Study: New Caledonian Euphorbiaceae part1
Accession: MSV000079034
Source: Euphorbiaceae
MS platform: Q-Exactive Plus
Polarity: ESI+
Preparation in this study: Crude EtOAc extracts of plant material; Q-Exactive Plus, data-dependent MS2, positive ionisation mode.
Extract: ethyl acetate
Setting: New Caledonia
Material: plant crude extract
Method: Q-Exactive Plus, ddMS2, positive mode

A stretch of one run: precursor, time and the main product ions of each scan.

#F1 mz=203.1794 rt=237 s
64.9086(10)
67.0546(6)
69.0702(7)
81.0703(20)
84.9599(17)
93.0700(14)
95.0857(51)
105.0699(31)
107.0856(34)
109.1012(40)
119.0855(47)
121.1012(22)
123.1169(11)
133.1009(29)
147.1164(53)
161.1321(23)
175.1477(21)
203.1790(100)

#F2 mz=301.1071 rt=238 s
91.0545(100)
105.9716(4)
134.8695(4)
168.9405(5)
181.0493(8)
218.8683(5)
227.1063(98)
240.0783(17)
240.2336(6)
254.0939(5)
255.1010(80)
256.1025(6)

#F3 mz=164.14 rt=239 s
55.9350(4)
72.9376(15)
81.0700(2)
84.9598(3)
90.9479(9)
100.0243(3)
107.0854(3)
109.0650(4)
113.9638(62)
123.9545(2)
131.9741(18)
140.9723(2)
164.1430(100)

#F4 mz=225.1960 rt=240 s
55.0546(2)
61.0402(8)
83.0858(13)
100.1123(86)
143.1176(20)
192.9110(3)
220.9053(3)
225.1957(100)

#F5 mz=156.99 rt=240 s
53.9397(5)
72.9376(5)
74.9380(28)
78.9973(9)
92.9483(11)
97.0077(23)
102.0914(7)
106.9920(52)
110.0713(5)
113.9638(4)
114.9658(3)
115.9640(100)
116.9729(2)
125.0024(81)
126.9553(7)
133.9499(4)
133.9743(22)
144.9658(3)

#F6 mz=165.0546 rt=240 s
72.9376(17)
81.0702(6)
84.9459(4)
90.9477(5)
95.0493(2)
102.9561(4)
109.0647(5)
113.9636(42)
115.9640(100)
116.9718(29)
119.0854(2)
120.0806(4)
123.9547(5)
131.9740(12)
133.9744(20)
137.0954(2)
142.9666(48)
165.0543(88)

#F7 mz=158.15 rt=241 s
55.9350(56)
72.9375(9)
78.9974(12)
88.9687(10)
90.9480(13)
97.0078(31)
102.0915(11)
106.9920(70)
107.9505(12)
114.9715(10)
117.9595(26)
125.0024(100)
125.9608(8)
128.9506(68)
135.9451(35)
146.9610(26)
153.9555(17)
158.1536(28)

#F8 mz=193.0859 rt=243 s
105.0699(6)
107.0856(3)
107.9599(8)
119.0489(7)
133.0645(6)
133.1009(5)
135.0442(7)
135.1166(6)
137.0595(14)
147.0802(12)
160.0510(10)
161.0592(2)
165.0907(25)
175.0750(52)
175.1481(3)
176.0781(5)
178.0620(13)
193.0856(100)

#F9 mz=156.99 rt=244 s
53.9397(4)
72.9376(4)
74.9380(30)
78.9974(9)
92.9484(11)
97.0079(22)
102.0914(3)
106.9921(49)
110.0713(3)
113.9636(4)
114.9659(3)
115.9641(100)
125.0025(72)
126.9554(6)
133.9501(3)
133.9745(23)
144.9656(2)

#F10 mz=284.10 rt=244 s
239.0695(8)
240.0736(2)
267.0648(2)
268.0725(57)
269.0760(20)
270.0783(2)
284.0993(100)

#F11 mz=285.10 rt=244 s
239.0676(2)
240.0732(10)
268.0716(8)
269.0762(80)
270.0788(18)
285.1021(100)

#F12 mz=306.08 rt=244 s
52.0160(8)
95.0856(10)
97.1362(10)
104.9673(11)
290.0548(22)
300.6819(10)
306.0821(100)
